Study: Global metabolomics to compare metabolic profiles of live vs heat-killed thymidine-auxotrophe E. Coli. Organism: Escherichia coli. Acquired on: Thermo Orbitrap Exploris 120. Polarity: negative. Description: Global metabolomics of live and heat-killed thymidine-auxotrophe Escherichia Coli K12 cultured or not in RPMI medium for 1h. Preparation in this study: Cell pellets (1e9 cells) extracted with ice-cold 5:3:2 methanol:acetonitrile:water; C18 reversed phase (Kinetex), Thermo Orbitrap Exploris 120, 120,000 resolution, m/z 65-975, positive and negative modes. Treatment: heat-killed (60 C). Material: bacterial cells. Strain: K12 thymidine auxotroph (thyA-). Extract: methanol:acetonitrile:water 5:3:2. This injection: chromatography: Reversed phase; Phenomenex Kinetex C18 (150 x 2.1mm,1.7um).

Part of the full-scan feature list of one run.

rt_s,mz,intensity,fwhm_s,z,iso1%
34,156.925,3.2e5,2,-,-
34,286.843,3.1e5,1,-,-
34,226.840,3.1e5,1,-,-
34,216.928,3.0e5,2,-,-
34,190.861,3.0e5,1,-,-
34,98.974,2.9e5,1,-,-
34,180.860,2.9e5,3,-,-
34,190.863,2.6e5,2,-,-
34,254.913,2.3e5,1,-,-
34,192.858,2.1e5,1,-,-
34,178.859,2.1e5,3,-,-
34,110.985,1.8e5,1,-,-
34,289.838,1.7e5,2,-,-
34,324.529,1.7e5,2,-,-
34,206.870,1.5e5,2,-,-
34,288.839,1.5e5,2,-,-
34,260.826,1.4e5,1,-,-
34,144.870,1.4e5,2,-,-
34,171.006,1.4e5,2,-,-
34,257.826,1.3e5,1,-,-
34,588.100,1.3e5,2,-,-
34,229.835,1.3e5,2,-,-
34,208.867,1.2e5,2,-,-
34,179.860,1.2e5,2,-,-
34,158.925,1.2e5,1,-,-
34,254.827,1.1e5,2,-,-
34,269.830,1.1e5,1,-,-
34,234.914,1.1e5,1,-,-
34,179.056,1.0e5,2,-,-
34,100.934,9.9e4,2,-,-
34,175.946,9.8e4,1,-,-
34,252.924,9.7e4,1,-,-
34,323.029,9.5e4,1,-,-
34,650.065,9.5e4,1,-,-
34,283.799,9.4e4,2,-,-
34,158.847,8.7e4,1,-,-
34,212.887,8.6e4,2,-,-
34,187.098,8.2e4,2,-,-
34,231.803,8.1e4,2,-,-
34,285.796,7.4e4,2,-,-
34,148.864,6.9e4,2,-,-
34,259.827,6.9e4,2,-,-
34,230.801,6.9e4,2,-,-
34,234.799,6.7e4,2,-,-
34,275.054,6.6e4,2,-,-
34,117.019,6.6e4,2,-,-
34,290.836,6.2e4,2,-,-
34,159.066,6.2e4,3,-,-
34,535.083,6.1e4,2,-,-
34,145.051,5.9e4,1,-,-
34,267.841,5.9e4,1,-,-
34,173.045,5.6e4,2,-,-
34,212.104,5.6e4,2,-,-
34,275.872,5.6e4,2,-,-
34,228.852,5.4e4,2,-,-
34,94.925,7.4e5,1,-,-
34,153.869,6.3e5,2,-,-
34,194.906,5.1e5,2,-,-
34,224.843,5.1e5,1,-,-
34,210.931,3.5e5,3,-,-
34,377.086,2.5e5,2,1,11
34,177.860,2.1e5,2,-,-
34,170.829,2.1e5,2,-,-
34,146.867,2.0e5,1,-,-
34,150.890,1.5e5,2,-,-
34,234.802,1.4e5,2,-,-
34,228.835,1.3e5,2,-,-
34,236.799,1.3e5,2,-,-
34,138.890,1.2e5,3,-,-
34,182.862,1.2e5,3,-,-
34,258.825,1.1e5,1,-,-
34,178.894,1.0e5,1,-,-
34,170.832,1.0e5,1,-,-
34,182.857,9.1e4,2,-,-
34,154.869,9.1e4,3,-,-
34,161.842,9.0e4,2,-,-
34,212.927,8.8e4,3,-,-
34,214.884,8.6e4,2,-,-
34,256.825,8.2e4,1,-,-
34,233.800,7.9e4,2,-,-
34,284.798,7.8e4,2,-,-
34,180.856,7.7e4,2,-,-
34,186.887,7.4e4,4,-,-
34,122.969,7.3e4,1,-,-
34,159.845,7.2e4,1,-,-
34,228.804,7.2e4,2,-,-
34,290.904,7.1e4,1,-,-
34,152.872,7.1e4,1,-,-
34,345.799,6.6e4,2,-,-
34,238.801,6.5e4,2,-,-
34,264.829,6.0e4,1,-,-
34,262.828,5.9e4,2,-,-
34,262.823,5.7e4,2,-,-
34,192.911,5.5e4,1,-,-
34,326.829,5.3e4,1,-,-
34,236.796,5.3e4,2,-,-
35,126.965,7.5e5,8,-,-
35,159.965,4.4e5,1,-,-
35,128.035,3.7e5,2,-,-
35,89.024,3.2e5,2,-,-
35,216.854,1.6e5,4,-,-
35,75.009,1.5e5,29,-,-
35,158.893,1.1e5,7,-,-
35,257.811,8.4e4,2,-,-
35,213.926,7.0e4,4,-,-
35,288.908,6.9e4,1,-,-
35,232.802,6.7e4,2,-,-
35,152.887,6.4e4,3,-,-
35,246.825,6.2e4,2,-,-
35,88.988,6.1e4,2,-,-
35,179.857,6.0e4,3,-,-
35,288.791,5.7e4,2,-,-
35,187.061,5.5e4,2,-,-
35,66.010,2.1e5,36,-,-
35,306.077,1.6e5,1,-,-
35,211.929,1.6e5,4,-,-
35,191.859,1.6e5,2,-,-
35,112.999,1.5e5,33,-,-
35,80.002,1.3e5,40,-,-
35,187.885,9.6e4,4,-,-
35,161.914,9.4e4,1,-,-
35,119.947,8.7e4,1,-,-
35,193.854,7.8e4,2,-,-
35,259.808,7.3e4,2,-,-
35,161.046,7.2e4,2,-,-
35,179.892,6.1e4,2,-,-
35,289.789,5.8e4,2,-,-
35,157.863,5.6e4,3,-,-
35,274.786,5.3e4,3,-,-
35,98.025,9.7e4,2,-,-
36,201.802,4.4e5,3,-,-
36,402.011,2.4e5,1,-,-
36,196.811,6.3e4,3,-,-
36,193.816,1.9e5,3,-,-
36,361.993,1.4e5,1,-,-
36,307.034,5.9e4,1,-,-
36,155.866,3.1e5,1,-,-
36,178.943,6.5e4,3,-,-
37,94.925,7.4e5,1,-,-
37,74.962,1.1e5,1,-,-
37,150.887,8.6e4,1,-,-
37,152.884,7.8e4,1,-,-
37,164.957,2.4e5,6,-,-
37,215.033,1.9e5,1,-,-
37,68.014,1.5e5,23,-,-
37,179.056,1.0e5,2,-,-
37,244.898,8.9e4,1,-,-
37,227.077,5.7e5,1,-,-
37,118.970,4.7e5,2,-,-
37,104.954,3.9e5,2,-,-
37,83.025,3.9e5,4,-,-
37,178.973,3.2e5,5,-,-
37,350.945,1.6e5,2,-,-
37,260.976,1.4e5,3,-,-
37,320.971,1.2e5,2,-,-
37,409.003,1.1e5,1,-,-
37,470.962,1.0e5,2,-,-
37,324.922,8.3e4,2,-,-
37,254.944,8.2e4,2,-,-
37,292.940,7.9e4,3,-,-
37,111.020,7.7e4,1,-,-
37,71.014,7.0e4,4,-,-
37,327.000,6.2e4,1,-,-
37,194.989,7.0e5,2,-,-
37,348.966,7.0e5,1,-,-
37,687.007,5.3e5,1,1,14
37,362.982,5.1e5,1,-,-
37,430.969,4.5e5,1,-,-
37,280.979,4.1e5,2,-,-
37,266.963,4.0e5,2,-,-
37,444.985,3.9e5,1,-,-
37,334.951,3.4e5,2,-,-
37,416.953,3.2e5,1,-,-
37,282.958,3.0e5,2,-,-
37,594.975,3.0e5,1,-,-
37,715.039,2.8e5,1,-,-
37,512.972,2.7e5,1,-,-
37,410.987,2.5e5,2,-,-
37,498.957,2.4e5,1,-,-
37,480.991,2.2e5,2,-,-
37,526.988,2.1e5,2,-,-
37,580.960,2.1e5,1,-,-
37,364.979,1.9e5,1,-,-
37,350.963,1.7e5,2,-,-
37,252.947,1.7e5,2,-,-
37,608.991,1.6e5,1,-,-
37,792.971,1.6e5,1,-,-
37,754.994,1.5e5,1,-,-
37,364.961,1.5e5,2,-,-
37,282.976,1.4e5,2,-,-
37,662.962,1.4e5,1,-,-
37,604.921,1.4e5,2,-,-
37,198.976,1.3e5,2,-,-
37,268.960,1.3e5,2,-,-
37,566.944,1.3e5,1,-,-
37,700.939,1.2e5,1,-,-
37,336.948,1.2e5,1,-,-
37,184.960,1.1e5,2,-,-
37,147.959,1.1e5,21,-,-
37,514.969,1.1e5,2,-,-
